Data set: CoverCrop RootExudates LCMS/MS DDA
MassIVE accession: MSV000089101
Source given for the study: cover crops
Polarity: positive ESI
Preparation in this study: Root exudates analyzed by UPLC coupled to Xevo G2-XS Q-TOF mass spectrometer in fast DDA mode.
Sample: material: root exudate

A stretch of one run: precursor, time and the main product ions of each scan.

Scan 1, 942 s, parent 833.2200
Main peaks (>15%)	178.1218	292.2287	314.2910	355.0638	356.0784	511.0627	753.7300	833.2120
Other peaks (<15%)	221.0939	281.0469	299.9650	656.8491	711.9843	818.2653	826.0922	828.9194

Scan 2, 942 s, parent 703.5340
Main peaks (>15%)	503.3696	638.6514	703.5261
Other peaks (<15%)	117.0884	163.0984	175.1327	217.0837	338.3363	345.1505	411.4510	425.7655	445.1477	448.9936	476.8837	551.3564	552.3362	574.5078	597.3971	601.4432	641.5101	645.6777	685.5925

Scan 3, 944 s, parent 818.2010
Main peaks (>15%)	200.0968	617.5022	632.4642	667.4449	818.2093
Other peaks (<15%)	211.0859	225.1473	291.0869	355.0650	377.2691	433.1622	520.3859	534.3840	557.6418	589.4130	638.1628	661.4703	678.5880	747.9519	755.5922	778.9846	780.8569	802.2509

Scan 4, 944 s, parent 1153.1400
Main peaks (>15%)	587.5474	588.5399	588.5642	589.5610
Other peaks (<15%)	173.1168	549.2721	587.6169	614.9666	680.0250	901.9106	1068.0381	1108.3829	1112.9740	1113.9484	1153.1255

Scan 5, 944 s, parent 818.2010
Main peaks (>15%)	308.2224	309.1319	335.2081	343.2281	387.2477	391.9673	436.2877	522.3842	533.3694	543.6688	587.5508	633.4529	635.4474	705.4628	756.5616	773.5218	777.6396	790.5198	807.5416

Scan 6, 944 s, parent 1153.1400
Main peaks (>15%)	587.5332	587.5515	588.5544
Other peaks (<15%)	489.9460	589.5567	590.5759	1090.9001

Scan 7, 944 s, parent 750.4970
Main peaks (>15%)	750.4938
Other peaks (<15%)	118.0311	187.0370	446.3605	462.0071	467.0445	491.3374	546.9376	673.4227	707.4998	713.6380	715.6085	717.1710	729.9739

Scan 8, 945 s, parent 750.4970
Main peaks (>15%)	225.1019	256.1921	289.1674	437.2809	544.5024	564.4792	569.7736	658.9340	687.3683	750.4872
Other peaks (<15%)	405.0641	506.5178	513.2629	522.4133	667.7596	731.8219

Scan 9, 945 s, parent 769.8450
Main peaks (>15%)	769.8550
Other peaks (<15%)	277.1730	392.9893	429.3869	471.8009	496.3181	522.8703	549.2958	562.7009	620.0530	667.4496	679.4617	686.7302	706.4409	732.9479	742.5399	752.5714

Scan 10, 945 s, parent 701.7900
Main peaks (>15%)	97.0686	173.1157	186.1344	275.0392	453.9406	459.1088	462.9003	480.3065	498.9425	503.3023	503.5139	574.1418	603.3738	616.9618	623.2266	674.3522

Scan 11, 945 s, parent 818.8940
Main peaks (>15%)	818.8960
Other peaks (<15%)	233.1746	319.0967	324.1634	369.1547	436.2625	500.1648	548.3978	554.9921	564.4633	566.9091	632.4529	663.3997	677.4488	735.6238	782.6550	801.6116	804.8545

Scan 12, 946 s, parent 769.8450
Main peaks (>15%)	769.8511
Other peaks (<15%)	160.0091	196.0074	226.9536	231.1944	363.1762	372.0244	378.3972	455.5114	465.3369	534.6424	557.4771	576.5472	597.3048	640.5402	660.5529	685.6388	728.5801	742.0119	750.1709	765.0870
